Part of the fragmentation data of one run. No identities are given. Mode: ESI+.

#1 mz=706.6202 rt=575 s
112.0884 = 5 / 115.0800 = 5 / 117.0912 = 5 / 177.1139 = 5 / 184.8964 = 5 / 205.1048 = 5 / 255.2308 = 12 / 256.2391 = 5 / 271.2108 = 5 / 283.2649 = 100 / 284.2628 = 20 / 328.2938 = 5 / 385.2794 = 6 / 396.2431 = 5 / 400.8228 = 5 / 668.5794 = 4 / 670.4672 = 5 / 686.9257 = 4 / 691.5655 = 5 / 703.4603 = 4 / 704.5188 = 5 / 706.6187 = 50

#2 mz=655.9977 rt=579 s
81.0309 = 43 / 115.1130 = 94 / 117.0917 = 39 / 173.1540 = 100 / 175.1353 = 39 / 185.1361 = 39 / 214.1557 = 92 / 231.1943 = 21 / 233.1740 = 49 / 269.7254 = 42 / 270.2218 = 32 / 272.1986 = 28 / 290.7417 = 21 / 291.2190 = 25 / 301.7171 = 30 / 309.2817 = 25 / 317.1661 = 27 / 330.7369 = 21 / 371.2425 = 34 / 405.3209 = 41 / 653.5377 = 31 / 653.9898 = 27

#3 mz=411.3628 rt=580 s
121.1035 = 88 / 185.1263 = 53 / 185.8926 = 45 / 191.1908 = 55 / 206.8824 = 47 / 216.9191 = 60 / 219.2161 = 25 / 226.9566 = 49 / 230.2026 = 37 / 243.9384 = 52 / 260.2708 = 60 / 269.2305 = 73 / 279.0220 = 22 / 295.0967 = 45 / 327.8222 = 79 / 339.7564 = 100 / 352.3883 = 75 / 366.4156 = 51 / 369.9095 = 51 / 409.0797 = 12

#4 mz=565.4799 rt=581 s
95.0847 = 7 / 158.9589 = 8 / 162.9935 = 6 / 190.9021 = 5 / 226.9498 = 5 / 232.8977 = 8 / 233.1101 = 6 / 237.1032 = 5 / 239.1586 = 6 / 256.2294 = 7 / 262.2468 = 5 / 270.2489 = 5 / 294.9497 = 8 / 299.3153 = 6 / 303.8863 = 8 / 365.6888 = 5 / 398.7874 = 6 / 493.5840 = 5 / 499.3867 = 5 / 500.2311 = 5 / 563.4280 = 12 / 565.4833 = 100

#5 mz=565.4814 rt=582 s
137.0913 = 5 / 142.0561 = 5 / 149.0590 = 5 / 168.0356 = 5 / 207.0969 = 8 / 226.9537 = 6 / 228.8774 = 4 / 235.2032 = 5 / 240.2329 = 4 / 264.2662 = 6 / 271.2534 = 4 / 278.1892 = 5 / 284.8058 = 4 / 288.7149 = 5 / 430.9054 = 5 / 453.9150 = 5 / 489.5955 = 4 / 498.9164 = 4 / 530.3870 = 5 / 562.3911 = 4 / 563.4288 = 14 / 565.4844 = 100

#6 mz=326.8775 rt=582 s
90.0793 = 52 / 90.9780 = 48 / 126.9671 = 42 / 158.9642 = 100 / 178.9708 = 22 / 210.8818 = 29 / 220.8705 = 28 / 230.8667 = 34 / 233.9015 = 37 / 235.9050 = 63 / 238.8761 = 29 / 240.8787 = 43 / 246.8814 = 27 / 261.8972 = 69 / 262.8945 = 28 / 263.8927 = 39 / 268.9142 = 33 / 279.9112 = 35 / 284.9273 = 65 / 293.2147 = 29 / 300.8963 = 30 / 302.9101 = 26

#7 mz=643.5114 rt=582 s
109.0657 = 12 / 126.8282 = 13 / 168.0473 = 14 / 171.0188 = 11 / 175.1248 = 12 / 184.8884 = 11 / 193.1612 = 12 / 209.1130 = 12 / 227.1293 = 25 / 227.2113 = 14 / 233.1741 = 15 / 237.1065 = 12 / 364.7926 = 14 / 387.2722 = 11 / 463.3963 = 11 / 575.4971 = 11 / 640.5093 = 14 / 640.5172 = 23 / 641.4277 = 12 / 641.4880 = 20 / 641.5303 = 19 / 643.5121 = 100

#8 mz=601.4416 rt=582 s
95.0867 = 22 / 151.1267 = 20 / 153.0636 = 30 / 174.1527 = 27 / 184.8911 = 22 / 284.8113 = 20 / 285.2831 = 19 / 294.8544 = 25 / 295.0844 = 21 / 298.2641 = 19 / 308.8869 = 23 / 317.1750 = 100 / 323.2420 = 21 / 326.3015 = 19 / 352.8116 = 23 / 385.9002 = 25 / 412.3553 = 40 / 413.2802 = 23 / 433.0181 = 21 / 559.2791 = 29 / 583.4121 = 20 / 599.4998 = 36

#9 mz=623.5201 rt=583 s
95.0848 = 6 / 97.0508 = 7 / 155.1093 = 10 / 164.9205 = 8 / 215.1265 = 7 / 216.1803 = 8 / 217.1606 = 6 / 227.9520 = 7 / 228.1201 = 6 / 233.2318 = 8 / 270.2721 = 6 / 295.2095 = 6 / 307.2574 = 6 / 352.7978 = 6 / 397.3956 = 8 / 488.7206 = 6 / 558.6802 = 6 / 562.4759 = 7 / 587.4958 = 8 / 621.4571 = 11 / 621.5022 = 6 / 623.5191 = 100

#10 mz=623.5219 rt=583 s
89.0577 = 12 / 159.1185 = 13 / 216.9184 = 12 / 219.1308 = 12 / 221.1542 = 14 / 224.8740 = 15 / 226.9498 = 30 / 238.8730 = 12 / 238.8976 = 11 / 270.2590 = 14 / 296.8821 = 12 / 317.2937 = 11 / 347.7879 = 12 / 350.8420 = 12 / 511.4224 = 12 / 532.3300 = 12 / 589.4007 = 13 / 619.0405 = 11 / 620.4377 = 12 / 621.4482 = 14 / 621.5128 = 16 / 623.5256 = 100

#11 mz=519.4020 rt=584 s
185.9441 = 44 / 190.9078 = 31 / 211.1128 = 29 / 216.9263 = 29 / 226.9627 = 31 / 258.8233 = 29 / 263.1653 = 46 / 264.1664 = 39 / 265.1718 = 30 / 290.8198 = 29 / 301.2723 = 38 / 308.8450 = 31 / 327.2574 = 31 / 330.8961 = 43 / 336.1750 = 46 / 337.1087 = 40 / 380.7432 = 31 / 383.3738 = 40 / 384.7452 = 36 / 403.8376 = 35 / 504.4823 = 39 / 519.3975 = 100

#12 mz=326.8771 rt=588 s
80.9639 = 41 / 82.9435 = 25 / 90.9782 = 100 / 115.0779 = 34 / 158.9648 = 90 / 182.8908 = 32 / 190.0244 = 24 / 190.8748 = 31 / 190.9023 = 40 / 216.8970 = 35 / 234.8985 = 28 / 256.8856 = 39 / 258.9160 = 37 / 258.9576 = 31 / 261.8951 = 29 / 262.9042 = 34 / 279.9043 = 28 / 279.9427 = 36 / 282.8339 = 23 / 300.1795 = 23 / 303.1939 = 34 / 325.2251 = 37

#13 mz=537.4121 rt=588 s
133.0918 = 9 / 151.0999 = 13 / 190.9078 = 12 / 197.8085 = 9 / 217.0464 = 10 / 218.9190 = 11 / 244.1372 = 8 / 278.8926 = 14 / 282.2764 = 10 / 283.1683 = 11 / 340.9337 = 8 / 342.7665 = 7 / 354.8039 = 10 / 371.1380 = 10 / 459.3611 = 9 / 469.4930 = 9 / 519.4877 = 8 / 534.4189 = 19 / 535.4251 = 8 / 535.4543 = 8 / 535.4890 = 8 / 537.4117 = 100

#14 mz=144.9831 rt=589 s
103.9562 = 30 / 104.9592 = 17 / 121.9680 = 58 / 123.9633 = 20 / 131.9622 = 16 / 134.1466 = 5 / 144.9808 = 100

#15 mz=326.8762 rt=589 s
128.1459 = 38 / 158.9667 = 100 / 233.9003 = 26 / 233.9216 = 22 / 238.8915 = 24 / 239.8789 = 42 / 243.0917 = 28 / 245.8705 = 40 / 252.9057 = 24 / 256.8921 = 44 / 259.1273 = 35 / 261.9076 = 40 / 262.8882 = 27 / 263.8916 = 27 / 267.1049 = 29 / 268.1586 = 33 / 272.8799 = 27 / 279.9131 = 27 / 281.9020 = 35 / 282.2726 = 24 / 293.2898 = 45 / 325.2575 = 27

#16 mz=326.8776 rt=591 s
90.9819 = 100 / 128.9619 = 39 / 147.8481 = 52 / 158.9644 = 99 / 160.9142 = 58 / 171.0892 = 48 / 190.0273 = 55 / 200.8483 = 66 / 200.8821 = 35 / 208.8948 = 30 / 220.8707 = 70 / 233.8944 = 57 / 236.8987 = 37 / 240.8745 = 45 / 248.8880 = 44 / 249.1860 = 41 / 261.8933 = 48 / 266.8614 = 46 / 279.9092 = 43 / 285.9184 = 50 / 303.9285 = 32 / 311.2992 = 36

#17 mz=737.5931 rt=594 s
96.9215 = 11 / 145.0979 = 15 / 183.1167 = 11 / 184.8905 = 11 / 226.9500 = 15 / 227.1962 = 12 / 301.2231 = 14 / 304.9097 = 11 / 308.2024 = 11 / 309.2784 = 11 / 336.8021 = 11 / 396.3818 = 12 / 452.8059 = 12 / 600.7189 = 12 / 691.6649 = 13 / 698.4941 = 12 / 700.0154 = 13 / 701.9818 = 14 / 717.3501 = 12 / 735.5167 = 20 / 735.5609 = 18 / 737.5899 = 100

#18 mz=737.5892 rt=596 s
215.1207 = 21 / 226.9506 = 70 / 227.1964 = 29 / 247.0408 = 18 / 309.2749 = 21 / 363.0065 = 28 / 367.8937 = 26 / 411.3588 = 21 / 426.9544 = 20 / 430.7336 = 19 / 430.9156 = 32 / 431.9076 = 18 / 439.3539 = 26 / 500.9077 = 18 / 523.8103 = 18 / 601.9427 = 20 / 704.4440 = 19 / 709.2113 = 24 / 733.5903 = 21 / 734.5329 = 20 / 735.7564 = 18 / 737.5892 = 100

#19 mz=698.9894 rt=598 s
81.0328 = 40 / 97.1016 = 30 / 115.1141 = 33 / 159.1435 = 35 / 174.1605 = 30 / 232.9312 = 32 / 238.9067 = 33 / 243.1813 = 30 / 355.0397 = 38 / 380.8283 = 32 / 575.2250 = 31 / 605.3760 = 34 / 606.7463 = 33 / 641.2109 = 38 / 680.4594 = 32 / 683.7251 = 34 / 688.0151 = 32 / 688.4845 = 31 / 696.0172 = 66 / 696.4719 = 38 / 696.5106 = 36 / 698.9835 = 100

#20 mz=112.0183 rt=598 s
78.9993 = 13 / 79.0169 = 25 / 79.9964 = 10 / 88.0037 = 32 / 88.0222 = 26 / 89.0027 = 20 / 91.0100 = 11 / 97.0104 = 100 / 97.0302 = 24 / 98.0076 = 52 / 99.0073 = 27 / 100.0124 = 96 / 100.9665 = 12 / 101.0116 = 34 / 106.0154 = 58 / 107.0109 = 28 / 109.0191 = 82 / 109.9102 = 11 / 110.0186 = 49 / 112.0198 = 19

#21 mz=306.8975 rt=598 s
155.9695 = 47 / 204.8970 = 55 / 211.8760 = 52 / 218.8659 = 100 / 220.8940 = 50 / 222.8731 = 60 / 249.0977 = 49 / 249.1448 = 71 / 258.8519 = 46 / 258.8853 = 82 / 259.8925 = 65 / 260.8872 = 60 / 261.8961 = 44 / 262.8976 = 60 / 273.9019 = 47 / 274.9228 = 55 / 276.8933 = 54 / 281.9055 = 97 / 282.9040 = 48 / 283.9066 = 82 / 285.8875 = 43 / 291.9021 = 55

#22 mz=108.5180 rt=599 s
87.0042 = 19 / 88.0082 = 8 / 88.8813 = 4 / 89.0050 = 9 / 89.9604 = 7 / 90.9466 = 11 / 91.0061 = 8 / 91.9625 = 5 / 96.0082 = 27 / 97.0271 = 18 / 98.0134 = 100 / 98.0736 = 5 / 99.9469 = 7 / 100.0184 = 7 / 107.0137 = 8

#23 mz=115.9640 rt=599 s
78.9621 = 44 / 92.0159 = 46 / 94.0291 = 16 / 97.9516 = 38 / 111.0258 = 61 / 115.9643 = 100

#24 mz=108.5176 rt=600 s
86.0039 = 27 / 87.0048 = 97 / 88.0082 = 20 / 90.9207 = 14 / 90.9467 = 35 / 95.0131 = 16 / 96.0101 = 95 / 97.9319 = 14 / 98.0139 = 100 / 98.9892 = 16 / 100.1000 = 12 / 101.1129 = 11 / 105.0139 = 19

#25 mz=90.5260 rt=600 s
79.0165 = 90 / 79.9953 = 11 / 87.0051 = 19 / 87.9951 = 24 / 88.0228 = 100 / 88.0865 = 6 / 89.0013 = 12

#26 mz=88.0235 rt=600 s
79.0186 = 92 / 88.0257 = 100

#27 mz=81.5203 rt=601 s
76.5135 = 61 / 79.0171 = 100

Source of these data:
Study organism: Homo sapiens
Acquired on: maXis
Preparation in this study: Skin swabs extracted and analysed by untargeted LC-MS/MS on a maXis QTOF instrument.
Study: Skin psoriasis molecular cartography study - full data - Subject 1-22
